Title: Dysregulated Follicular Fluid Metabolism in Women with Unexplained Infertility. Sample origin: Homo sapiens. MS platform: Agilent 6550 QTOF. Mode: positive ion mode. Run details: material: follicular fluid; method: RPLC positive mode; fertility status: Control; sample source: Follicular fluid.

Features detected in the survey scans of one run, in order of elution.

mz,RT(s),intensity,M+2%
241.9525,1280,5.3e2,-
194.8562,1280,4.9e2,-
237.0650,1280,4.6e2,-
194.8389,1280,3.5e2,-
148.0939,1283,4.1e2,-
115.9567,1283,3.8e2,-
536.5698,1283,3.2e2,-
148.0392,1284,9.6e2,-
199.0885,1284,7.3e2,-
143.0686,1284,5.5e2,-
165.0631,1284,4.9e2,-
252.7976,1284,4.7e2,-
357.0566,1284,4.5e2,-
229.0109,1284,4.5e2,-
190.0681,1284,4.0e2,-
484.6298,1284,3.8e2,-
259.0528,1285,8.7e2,-
267.0766,1285,6.2e2,-
254.8188,1285,5.5e2,-
154.1298,1285,4.3e2,-
252.1058,1285,4.2e2,-
358.8708,1285,3.2e2,-
157.0504,1286,8.7e2,-
163.1096,1286,4.1e2,-
310.3063,1286,3.8e2,-
191.1033,1286,3.6e2,-
370.8750,1286,3.0e2,-
188.0052,1286,2.7e2,-
181.0623,1287,1.3e3,-
201.0706,1287,8.0e2,-
150.0541,1287,5.0e2,-
199.0458,1287,4.8e2,-
258.9251,1287,3.7e2,-
189.0185,1289,7.6e2,-
201.0986,1289,7.0e2,-
215.0551,1289,6.6e2,-
140.9849,1289,5.2e2,-
343.9636,1289,4.6e2,-
223.1286,1289,3.6e2,-
352.9549,1289,2.6e2,-
